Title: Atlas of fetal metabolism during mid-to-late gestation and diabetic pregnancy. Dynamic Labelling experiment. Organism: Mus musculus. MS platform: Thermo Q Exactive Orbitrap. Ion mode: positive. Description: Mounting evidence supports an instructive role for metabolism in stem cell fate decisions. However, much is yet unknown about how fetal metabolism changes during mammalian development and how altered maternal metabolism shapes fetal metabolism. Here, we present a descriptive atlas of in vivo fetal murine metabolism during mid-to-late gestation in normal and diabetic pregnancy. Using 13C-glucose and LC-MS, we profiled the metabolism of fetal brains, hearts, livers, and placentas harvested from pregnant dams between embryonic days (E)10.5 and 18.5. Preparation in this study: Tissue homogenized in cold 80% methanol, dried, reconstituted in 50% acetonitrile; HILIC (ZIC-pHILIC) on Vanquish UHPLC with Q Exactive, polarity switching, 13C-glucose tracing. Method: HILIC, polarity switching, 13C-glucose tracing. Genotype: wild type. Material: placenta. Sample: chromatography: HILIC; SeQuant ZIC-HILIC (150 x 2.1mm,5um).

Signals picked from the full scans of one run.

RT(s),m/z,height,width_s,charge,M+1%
476,525.1116,5.6e4,12,-,-
476,460.1928,4.7e4,12,-,-
476,136.0213,4.6e4,57,-,-
476,175.0711,4.2e4,19,-,-
476,148.0516,3.9e4,15,-,-
476,148.0682,3.9e4,12,-,-
476,85.0289,3.5e4,22,-,-
476,131.0470,2.6e4,16,-,-
476,546.2013,2.5e4,41,-,-
476,226.0371,2.2e4,15,-,-
476,173.0207,2.0e4,12,-,-
476,330.0721,1.9e4,16,-,-
476,99.0556,1.9e4,421,-,-
476,338.0578,1.7e4,25,-,-
476,200.0916,1.6e4,25,-,-
476,359.1470,1.2e4,12,-,-
476,196.0603,1.2e4,19,-,-
476,348.0115,1.1e4,22,-,-
480,471.1027,6.8e4,15,-,-
480,149.0575,6.0e4,25,-,-
480,260.0265,5.2e4,12,-,-
480,164.0915,4.9e4,16,-,-
480,189.0980,4.7e4,15,-,-
480,195.0025,3.9e4,12,-,-
480,252.1072,3.2e4,12,-,-
480,265.1388,2.6e4,12,-,-
480,331.1104,2.6e4,28,-,-
483,192.0241,1.8e5,13,-,-
483,249.1076,1.6e5,16,1,9
483,134.0445,1.0e5,9,-,-
483,170.0422,7.5e4,9,-,-
483,156.9635,6.3e4,13,-,-
483,148.0651,5.1e4,22,-,-
483,315.0793,4.8e4,28,-,-
483,246.1558,3.4e4,25,-,-
483,291.0678,2.7e4,16,-,-
483,146.0811,2.7e4,99,-,-
483,141.0658,2.6e4,13,-,-
483,190.9766,1.3e4,13,-,-
483,114.1189,1.3e4,152,-,-
486,115.0868,9.7e4,16,-,-
486,218.1497,7.7e4,19,-,-
486,114.0551,6.6e4,16,-,-
486,378.0136,4.7e4,13,-,-
486,133.0971,4.4e4,13,-,-
486,425.0432,3.3e4,16,-,-
486,130.0975,3.1e4,19,-,-
486,366.1080,3.0e4,28,-,-
486,306.1289,2.9e4,19,-,-
486,493.1213,1.6e4,16,-,-
486,70.0649,1.3e4,16,-,-
486,166.1075,9.2e3,22,-,-
486,127.1118,6.9e3,22,-,-
489,116.0708,1.4e5,22,-,-
489,340.0277,1.0e5,28,-,-
489,280.2629,7.3e4,28,-,-
489,88.1125,7.2e4,13,-,-
489,86.0967,5.6e4,16,-,-
489,184.0452,4.1e4,16,-,-
489,204.1224,3.7e4,22,-,-
489,144.1018,3.7e4,70,-,-
489,408.2330,3.2e4,16,-,-
489,184.0371,2.6e4,19,-,-
489,98.9815,1.4e4,22,-,-
489,156.0421,1.3e4,13,-,-
489,71.0719,1.2e4,13,-,-
489,131.1624,8.0e3,65,-,-
492,176.0553,1.8e5,16,-,-
492,427.1052,1.5e5,16,-,-
492,250.0930,1.3e5,19,-,-
492,389.1203,1.0e5,13,-,-
492,284.0319,9.5e4,19,-,-
492,360.1492,8.9e4,25,1,12
492,351.2116,8.6e4,16,-,-
492,74.0242,8.6e4,13,-,-
492,146.9818,7.4e4,22,-,-
492,90.0918,7.2e4,91,-,-
492,384.1141,6.9e4,16,-,-
492,298.0962,6.5e4,16,-,-
492,104.1073,6.5e4,32,-,-
492,417.1422,5.0e4,16,-,-
492,325.1121,4.7e4,22,-,-
492,548.1703,4.4e4,16,-,-
492,157.0607,2.7e4,16,-,-
492,145.0495,2.4e4,53,-,-
492,381.0782,2.3e4,28,-,-
492,366.0236,2.1e4,19,-,-
492,158.0811,1.8e4,116,-,-
492,449.0866,1.7e4,13,-,-
492,158.1175,1.6e4,68,-,-
492,161.0919,1.5e4,22,-,-
492,163.0596,1.5e4,16,-,-
492,150.1123,1.4e4,54,-,-
492,109.0651,1.2e4,96,-,-
492,140.1069,8.2e3,25,-,-
495,158.0448,1.6e5,16,-,-
495,203.0481,1.5e5,16,-,-
495,178.0086,1.2e5,19,-,-
495,198.0368,1.0e5,16,-,-
495,88.0762,9.9e4,25,-,-
495,204.0863,8.9e4,16,-,-
495,361.0738,7.7e4,16,-,-
495,374.0951,6.9e4,13,-,-
495,252.0636,6.7e4,16,-,-
495,271.0352,6.6e4,19,-,-
495,263.0492,6.2e4,25,-,-
495,504.1786,5.3e4,16,-,-
495,285.1190,4.4e4,16,-,-
495,98.0604,4.3e4,19,-,-
495,345.1050,4.1e4,13,-,-
495,576.1915,2.7e4,28,-,-
495,454.1010,2.7e4,13,-,-
495,482.1970,2.5e4,13,-,-
495,274.0683,2.4e4,13,-,-
495,186.1595,2.2e4,13,-,-
495,457.1674,1.9e4,13,-,-
495,106.0865,1.9e4,411,-,-
495,473.1373,1.8e4,29,-,-
495,342.1385,1.6e4,38,-,-
495,314.1462,1.3e4,120,-,-
495,113.1186,1.0e4,99,-,-
498,260.0737,1.7e5,16,-,-
498,297.0341,1.5e5,16,-,-
498,238.0916,9.0e4,16,-,-
498,113.0001,8.9e4,16,-,-
498,480.0998,6.7e4,13,-,-
498,271.1031,4.6e4,19,-,-
498,219.0974,4.3e4,19,-,-
498,138.0549,3.7e4,19,-,-
498,350.1553,2.8e4,13,-,-
498,234.1847,2.4e4,74,-,-
498,220.0189,2.1e4,13,-,-
498,290.2682,1.9e4,566,-,-
498,139.0501,1.2e4,354,-,-
502,450.1572,7.5e4,13,-,-
502,148.0715,5.6e4,13,-,-
502,245.0740,4.4e4,13,-,-
502,228.0368,4.3e4,22,-,-
502,193.0943,3.8e4,29,-,-
502,134.0812,3.4e4,19,-,-
502,319.0158,3.3e4,13,-,-
502,324.0450,3.2e4,13,-,-
502,178.0710,2.8e4,13,-,-
502,248.1598,1.8e4,13,-,-
502,347.1054,7.9e3,20,-,-
505,109.0763,1.4e5,19,-,-
505,310.1126,1.1e5,16,-,-
505,175.0825,8.3e4,13,-,-
505,292.1020,5.9e4,16,-,-
505,335.0631,5.8e4,19,-,-
505,304.0997,4.3e4,13,-,-
505,172.0718,2.5e4,16,-,-
508,214.0141,1.7e5,16,1,7
508,98.9846,1.3e5,20,-,-
508,173.0209,8.4e4,16,-,-
508,100.0219,8.3e4,20,-,-
508,195.0025,7.6e4,13,-,-
508,560.0781,7.1e4,13,-,-
508,282.1179,4.6e4,16,-,-
508,128.9535,4.1e4,20,-,-
508,235.9962,3.2e4,13,-,-
508,216.9843,2.7e4,13,-,-
508,582.0598,2.2e4,13,-,-
508,140.0107,2.1e4,16,-,-
508,256.0747,1.3e4,13,-,-
508,143.0814,7.9e3,116,-,-
511,114.0915,1.7e5,13,-,-
511,264.0389,4.0e4,13,-,-
511,378.0699,3.5e4,16,-,-
511,487.2062,3.0e4,13,-,-
511,445.1640,2.9e4,20,-,-
511,549.0802,2.7e4,13,-,-
511,180.0868,2.7e4,20,-,-
511,245.0609,2.5e4,13,-,-
511,188.0553,2.4e4,13,-,-
511,360.0598,2.3e4,13,-,-
511,217.0238,2.3e4,13,-,-
511,259.0920,1.8e4,20,-,-
511,377.1451,1.4e4,16,-,-
511,142.0498,1.3e4,35,-,-
511,420.1621,1.0e4,16,-,-
511,119.0854,8.2e3,43,-,-
511,294.2058,6.1e3,49,-,-
515,347.0244,5.9e4,14,-,-
515,176.0664,4.4e4,14,-,-
515,770.2783,3.9e4,14,-,-
515,305.1448,3.8e4,14,-,-
515,284.0526,2.7e4,20,-,-
515,275.1706,2.4e4,13,-,-
515,145.1334,2.1e4,20,-,-
515,148.0797,1.8e4,26,-,-
515,306.0480,1.4e4,17,-,-
515,231.1338,8.8e3,98,-,-
515,100.0397,8.7e3,123,-,-
515,96.0893,8.2e3,208,-,-
515,190.0500,8.1e3,36,-,-
515,103.9559,7.7e3,98,-,-
515,171.1379,7.4e3,123,-,-
515,124.1122,7.1e3,46,-,-
515,120.0809,6.4e3,39,-,-
